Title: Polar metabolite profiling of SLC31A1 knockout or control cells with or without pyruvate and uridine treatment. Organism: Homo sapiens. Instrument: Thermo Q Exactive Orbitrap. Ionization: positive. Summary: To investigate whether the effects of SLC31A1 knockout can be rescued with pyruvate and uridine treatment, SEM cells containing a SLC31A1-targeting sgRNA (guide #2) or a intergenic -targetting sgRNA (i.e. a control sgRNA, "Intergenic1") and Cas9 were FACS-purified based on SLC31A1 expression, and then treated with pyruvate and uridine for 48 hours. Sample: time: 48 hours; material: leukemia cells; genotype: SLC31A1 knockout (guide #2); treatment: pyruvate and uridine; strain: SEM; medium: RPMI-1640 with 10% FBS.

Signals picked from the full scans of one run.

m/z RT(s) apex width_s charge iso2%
730.736 1097 8.8e4 14 - -
726.789 1097 7.8e4 17 - -
212.212 1097 6.4e4 113 - -
474.847 1097 6.1e4 21 - -
458.810 1097 6.0e4 12 - -
96.044 1097 4.6e4 58 - -
230.908 1097 4.3e4 18 - -
836.698 1097 4.2e4 30 - -
149.060 1097 4.0e4 41 - -
434.828 1099 3.6e5 18 - -
186.918 1099 3.2e5 23 - -
558.828 1099 3.0e5 20 - -
518.811 1099 2.5e5 15 - -
646.754 1099 1.3e5 11 - -
624.745 1099 1.1e5 12 - -
642.807 1099 9.6e4 21 - -
746.711 1099 9.4e4 12 - -
452.814 1099 6.4e4 8 - -
436.826 1099 4.7e4 15 - -
602.730 1099 3.9e4 32 - -
496.830 1100 3.3e5 20 - -
144.921 1100 3.0e5 11 - -
144.932 1100 2.5e5 14 - -
414.819 1100 1.3e5 18 - -
144.935 1100 1.1e5 23 - -
578.748 1100 8.9e4 20 - -
848.723 1100 8.8e4 23 - -
346.849 1100 7.9e4 18 - -
684.707 1100 6.7e4 21 - -
870.706 1100 6.0e4 17 - -
954.687 1100 5.9e4 9 - -
640.720 1100 5.9e4 17 - -
226.910 1100 5.8e4 18 - -
430.818 1100 5.1e4 20 - -
330.863 1100 5.1e4 24 - -
315.174 1100 5.0e4 105 - -
452.320 1100 4.9e4 18 - -
598.784 1100 3.7e4 21 - -
656.694 1100 3.2e4 18 - -
174.076 1100 3.1e4 105 - -
494.767 1102 4.1e5 20 - -
512.804 1102 2.0e5 20 - -
240.886 1102 1.8e5 23 - -
534.761 1102 1.8e5 24 - -
600.731 1102 1.5e5 27 - -
596.785 1102 1.5e5 23 - -
123.055 1102 1.4e5 102 - -
680.761 1102 1.3e5 21 - -
702.745 1102 1.2e5 23 - -
640.746 1102 1.1e5 26 - -
496.765 1102 1.1e5 23 - -
556.765 1102 9.5e4 26 - -
724.728 1102 9.0e4 14 - -
662.729 1102 8.9e4 21 - -
786.725 1102 7.4e4 14 - -
722.665 1102 7.4e4 11 - -
740.701 1102 7.3e4 18 - -
700.682 1102 7.3e4 23 - -
656.721 1102 6.8e4 20 - -
446.767 1102 6.8e4 18 - -
474.783 1102 5.3e4 12 - -
768.690 1102 5.2e4 21 - -
932.712 1102 5.2e4 18 - -
185.923 1102 5.2e4 26 - -
414.845 1102 5.0e4 20 - -
852.672 1102 4.9e4 12 - -
138.091 1102 4.8e4 62 - -
144.915 1102 4.1e4 17 - -
144.940 1102 3.9e4 14 - -
824.682 1102 3.7e4 11 - -
284.844 1102 2.9e4 14 - -
146.931 1103 2.0e5 18 - -
472.785 1103 1.8e5 20 - -
284.875 1103 1.8e5 18 - -
574.802 1103 1.7e5 23 - -
390.800 1103 1.7e5 21 - -
164.897 1103 1.5e5 18 - -
618.764 1103 1.4e5 23 - -
534.786 1103 1.3e5 20 - -
160.896 1103 1.3e5 24 - -
616.700 1103 1.2e5 14 - -
352.844 1103 9.3e4 26 - -
678.699 1103 9.2e4 17 - -
550.735 1103 9.1e4 18 - -
634.738 1103 7.7e4 21 - -
594.722 1103 7.7e4 18 - -
706.690 1103 5.3e4 24 - -
818.674 1103 5.3e4 18 - -
328.865 1105 3.9e5 21 - -
80.954 1105 3.1e5 20 - -
412.846 1105 2.4e5 23 - -
450.803 1105 2.0e5 21 - -
160.908 1105 1.4e5 17 - -
528.779 1105 1.2e5 17 - -
144.880 1105 1.2e5 23 - -
696.736 1105 1.1e5 17 - -
196.938 1105 9.7e4 38 - -
718.719 1105 8.8e4 23 - -
202.918 1105 6.4e4 30 - -
658.783 1105 6.2e4 18 - -
512.739 1105 6.0e4 15 - -
632.675 1105 6.0e4 14 - -
160.847 1105 5.7e4 23 - -
346.837 1105 5.6e4 17 - -
514.802 1105 4.8e4 18 - -
429.238 1105 4.6e4 20 - -
948.678 1105 4.6e4 26 - -
246.881 1105 4.5e4 15 - -
116.107 1105 3.8e4 54 - -
247.166 1105 3.8e4 20 - -
144.946 1105 3.7e4 14 - -
250.051 1105 3.6e4 31 - -
544.752 1105 3.4e4 15 - -
560.826 1105 3.2e4 20 - -
160.060 1105 3.1e4 99 - -
176.092 1105 3.0e4 6 - -
151.087 1105 3.0e4 98 - -
338.804 1106 4.2e5 15 - -
244.883 1106 3.0e5 18 - -
404.776 1106 2.8e5 17 - -
510.741 1106 2.5e5 18 - -
444.769 1106 2.2e5 20 - -
344.838 1106 1.9e5 20 - -
428.819 1106 1.8e5 17 - -
218.866 1106 1.6e5 15 - -
382.794 1106 1.4e5 17 - -
430.792 1106 1.2e5 23 - -
612.755 1106 1.1e5 17 - -
590.777 1106 1.1e5 20 - -
466.777 1106 1.0e5 18 - -
526.715 1106 9.3e4 15 - -
368.818 1106 9.2e4 18 - -
138.919 1106 8.4e4 18 - -
780.717 1106 6.1e4 18 - -
262.855 1106 5.6e4 15 - -
276.831 1106 5.5e4 11 - -
712.710 1106 5.5e4 14 - -
390.865 1106 4.7e4 21 - -
902.656 1106 4.5e4 18 - -
286.835 1106 4.3e4 14 - -
490.821 1106 4.1e4 20 - -
566.730 1106 3.9e4 17 - -
742.764 1106 3.7e4 24 - -
468.774 1106 3.1e4 9 - -
588.714 1106 3.1e4 17 - -
202.892 1108 4.0e5 23 - -
366.820 1108 3.4e5 21 - -
96.928 1108 3.2e5 20 - -
160.894 1108 1.5e5 21 - -
340.803 1108 1.2e5 15 - -
488.759 1108 9.5e4 18 - -
550.760 1108 8.3e4 20 - -
420.750 1108 8.1e4 17 - -
306.882 1108 7.6e4 23 - -
406.774 1108 7.1e4 17 - -
354.779 1108 6.9e4 12 - -
180.871 1108 6.9e4 17 - -
460.743 1108 6.1e4 17 - -
566.705 1108 5.6e4 15 - -
384.792 1108 5.5e4 14 - -
650.712 1108 5.3e4 12 - -
160.849 1108 5.1e4 11 - -
864.698 1108 5.0e4 20 - -
314.786 1108 4.7e4 11 - -
116.071 1108 4.6e4 56 - -
84.044 1108 4.6e4 18 - -
482.750 1108 4.2e4 14 - -
694.673 1108 4.2e4 21 - -
389.806 1108 4.1e4 9 - -
232.841 1108 4.0e4 14 - -
163.075 1108 3.7e4 54 - -
504.733 1108 3.5e4 12 - -
542.690 1108 3.5e4 12 - -
596.721 1108 3.0e4 17 - -
178.035 1108 2.8e4 74 - -
260.857 1109 2.1e5 17 - -
300.810 1109 1.5e5 17 - -
156.945 1109 8.1e4 34 - -
444.794 1109 8.0e4 15 - -
572.739 1109 7.6e4 21 - -
360.813 1109 7.6e4 17 - -
628.729 1109 6.4e4 9 - -
756.672 1109 4.7e4 12 - -
606.750 1109 4.6e4 15 - -
576.801 1109 4.5e4 18 - -
129.102 1109 4.4e4 55 - -
79.990 1109 3.9e4 29 - -
552.733 1109 3.8e4 18 - -
212.912 1109 3.7e4 20 - -
446.793 1109 3.2e4 14 - -
918.630 1109 2.9e4 9 - -
206.067 1109 2.8e4 65 - -
886.681 1111 5.0e4 24 - -
322.857 1111 4.9e4 18 - -
528.714 1111 4.1e4 18 - -
778.654 1111 4.0e4 17 - -
230.139 1111 3.6e4 58 - -
124.039 1111 3.0e4 57 - -
452.800 1112 4.4e4 24 - -
393.289 1112 4.0e4 75 - -
